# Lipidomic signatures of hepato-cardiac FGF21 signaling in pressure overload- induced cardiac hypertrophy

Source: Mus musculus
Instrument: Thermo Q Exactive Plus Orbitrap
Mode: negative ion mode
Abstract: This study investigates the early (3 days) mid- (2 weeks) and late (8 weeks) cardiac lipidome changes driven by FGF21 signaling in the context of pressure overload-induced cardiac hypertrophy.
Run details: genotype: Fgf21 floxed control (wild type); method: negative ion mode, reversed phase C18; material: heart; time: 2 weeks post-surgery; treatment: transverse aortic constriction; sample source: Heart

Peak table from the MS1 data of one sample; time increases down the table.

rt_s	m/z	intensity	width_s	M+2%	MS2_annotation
829	877.7025	5.1e5	5	16
829	993.6074	3.8e5	6	-
830	856.6237	5.4e5	5	28
832	652.5895	1.3e6	4	6
832	640.5894	7.0e5	3	-	C39H78NO5-
832	637.5898	6.5e5	8	12
832	830.6090	9.7e5	5	-
832	806.6084	7.9e5	5	13
835	710.6317	7.2e5	4	10
835	824.6091	5.3e5	4	16
836	678.6053	1.3e6	4	-
836	792.5830	3.6e5	4	-
837	652.5900	7.6e6	4	8
837	766.5671	1.7e6	4	14
837	669.5800	8.3e5	3	-
837	201.8582	4.7e5	11	-
839	756.5925	2.1e6	7	12
839	200.8581	1.9e6	11	-
839	730.5770	1.3e6	5	10	C41H81NO7P-
839	684.6158	8.9e5	7	-
839	640.5896	5.5e5	4	-
839	798.5928	4.7e5	7	-
839	820.6453	4.5e5	9	13
839	842.6741	1.8e6	3	14
839	956.6515	9.0e5	3	23
839	258.9009	6.6e5	11	-
840	874.7003	7.0e5	4	-
840	704.6210	3.9e5	4	-
840	988.6777	3.7e5	3	-
843	678.6055	1.4e7	3	11
843	792.5829	2.8e6	4	17
843	695.5953	1.3e6	4	9
843	668.5766	5.1e5	4	-
843	836.6184	4.6e5	4	12	C48H88NO8P [M-H]-
843	806.6084	3.9e5	4	-
843	212.9102	3.6e5	15	-
846	758.6081	6.8e5	7	-
846	973.6696	6.4e5	8	26
846	1100.7697	5.1e5	4	34
847	859.6922	3.8e7	6	15	SM 42:1;O2, C47H95N2O6P [M+HCOO]-
847	849.6641	4.5e5	7	33
847	927.6800	4.1e5	8	17
848	1008.6223	5.3e5	8	33
848	876.6823	3.8e5	8	26
849	749.5886	1.1e6	4	14
849	874.6338	7.6e5	5	19	PE 46:6, C51H90NO8P [M-H]-
850	888.6715	4.7e5	13	17
852	1007.7336	5.6e5	5	25
854	692.6210	2.2e7	4	11
854	806.5983	3.5e6	4	18
854	709.6109	1.8e6	4	9
854	682.5919	8.1e5	4	-
854	760.6083	4.2e5	4	-
855	158.9743	6.8e6	13	3
855	159.9744	7.2e5	30	-
855	698.6312	4.6e5	5	-
855	666.6055	5.0e7	3	10
855	780.5827	5.7e6	4	16
855	683.5952	3.2e6	5	10
855	656.5766	1.8e6	3	28
855	734.5925	6.6e5	5	11
855	826.6344	4.8e5	5	14	PE 42:2, C47H90NO8P [M-H]-
855	720.5249	4.0e5	3	-
856	1052.7705	4.1e5	6	31
857	856.6895	3.2e6	4	16
857	970.6671	9.7e5	3	22
858	800.6187	7.6e5	6	13
858	1057.7497	3.7e5	4	26
859	850.6345	1.3e6	4	13	PE 44:4, C49H90NO8P [M-H]-
860	914.6875	7.0e5	7	18	PC 42:2, C50H96NO8P [M+HCOO]-
860	692.6213	1.2e7	4	11
860	806.5987	2.6e6	4	16
860	709.6112	1.1e6	4	12
860	682.5920	4.8e5	4	-
865	826.6352	7.4e5	5	15
865	873.7084	1.5e6	7	15
866	694.6372	8.2e5	3	12
867	258.9010	8.0e5	15	-
867	668.6214	7.7e5	4	10	C41H82NO5-
871	706.6367	6.0e5	6	-	C44H84NO5-
871	826.6242	3.9e5	4	-
872	794.5985	3.3e6	4	17
872	697.6108	2.5e6	4	10
872	1009.7494	1.5e6	6	22	C58H106O11P-
872	712.6471	1.3e6	5	14
873	680.6210	4.9e7	3	11
873	670.5926	1.9e6	4	25
873	1028.7704	1.2e6	5	22
874	200.8580	7.1e6	6	-
874	258.9009	2.3e6	6	-
874	201.8581	1.6e6	6	-
874	243.9530	1.3e6	5	-
874	668.6214	1.1e6	4	-
874	212.9102	8.6e5	7	-
874	198.8636	7.4e5	5	-
874	193.9258	5.8e5	6	-
874	163.8391	5.8e5	5	-
874	795.6268	5.5e5	4	-
874	165.8362	5.5e5	6	-
874	259.9011	5.0e5	6	-
874	199.8503	4.9e5	12	-
874	170.8321	4.7e5	6	-
874	215.8454	4.7e5	8	-
874	1054.7865	4.6e5	5	31
874	161.9124	3.8e5	6	-
874	325.1850	3.8e5	13	-	C18H29O3S-
874	244.9608	3.7e5	4	-
874	202.8563	3.7e5	6	-
875	190.8583	8.0e5	7	-
875	219.8323	5.2e5	14	-
875	192.8554	4.9e5	7	-
875	168.8351	4.0e5	6	-
877	217.8777	5.9e5	17	-
877	243.8993	1.1e6	23	-
877	244.8971	4.5e5	25	-
877	245.8947	4.0e5	26	-
884	682.6366	4.4e5	4	-	C42H84NO5-
888	808.6139	3.0e6	3	17
888	711.6264	1.5e6	3	12
888	828.6500	1.1e6	5	14	PE 42:1, C47H92NO8P [M-H]-
888	1493.9497	7.7e5	5	39
889	694.6367	3.6e7	3	11
889	684.6077	1.1e6	3	27
891	771.4801	8.5e5	4	-
896	220.8868	3.6e5	5	-
898	1419.9351	7.0e5	4	41
898	1056.8021	3.6e5	5	22
899	1445.9498	6.2e6	5	41
899	1469.9495	2.0e6	5	-
899	794.6225	5.0e5	4	18
900	696.6517	1.1e6	3	11
902	1495.9647	2.9e7	5	30
902	747.4799	6.4e6	4	-
905	708.6520	1.7e6	4	11
907	760.4873	4.9e5	5	-
910	1471.9643	5.9e6	4	44
910	1395.9332	1.3e6	4	36
910	735.4796	3.8e5	4	-
910	1421.9498	7.9e6	4	42
913	723.4790	7.7e6	6	-
914	1447.9645	1.5e8	5	43
914	831.4586	6.8e5	9	15
915	232.9616	4.4e5	9	-
916	1469.9458	3.7e5	9	-
919	1473.9793	1.6e7	5	44
919	736.4872	1.5e6	5	-
919	1497.9790	4.7e6	5	20
919	748.4868	1.6e6	5	-
920	722.6673	3.9e5	3	17
921	761.4948	3.7e5	6	-
922	1435.9655	7.6e5	6	42
925	200.8579	4.0e5	8	-
927	1397.9491	7.1e5	5	33
929	1423.9656	3.2e6	6	42
929	1455.9652	3.9e5	5	46
930	724.4870	4.9e6	6	-
931	1449.9803	7.2e7	6	43
933	737.4950	1.3e6	6	-
934	1475.9949	1.3e7	7	40
939	1437.9815	4.1e5	8	44
942	1463.9966	8.8e5	6	46
943	220.8867	4.4e5	6	-
944	200.8580	3.8e5	12	-
947	1425.9816	2.7e6	6	40
947	1399.9650	4.0e5	9	36
948	1451.9964	1.8e7	7	41
948	725.4952	9.4e5	6	-
951	1478.0113	7.1e6	8	44
955	738.5034	7.6e5	4	-
955	725.4954	6.0e5	6	-
958	1466.0124	4.6e5	8	44
965	1427.9973	1.7e6	8	40
965	1401.9809	9.2e5	7	38
967	1455.0157	1.8e6	8	15
968	1480.0274	1.8e6	8	40
975	739.5111	3.7e5	4	-
977	163.8391	1.1e6	7	-
977	165.8362	1.1e6	7	-
977	170.8321	4.5e5	7	-
980	1403.9965	7.9e5	8	41
982	220.8868	9.0e5	13	-
982	222.8839	5.3e5	11	-
983	1430.0126	3.8e5	9	-
987	153.8673	3.7e5	73	-
993	219.8747	4.4e5	5	-
996	163.8391	3.0e6	6	-
996	165.8362	2.7e6	6	-
996	170.8321	1.0e6	12	53
996	167.8332	8.6e5	6	-
996	168.8351	7.0e5	9	-
996	191.8575	4.0e5	13	-
996	193.9258	3.9e5	13	-
996	204.9396	3.7e5	28	-
997	200.8580	4.6e6	31	-
997	216.8798	1.9e6	14	-
997	258.9009	1.4e6	33	-
997	220.8868	1.4e6	8	-
997	201.8582	1.0e6	31	-
997	222.8838	9.2e5	8	-
997	189.8605	8.0e5	13	-
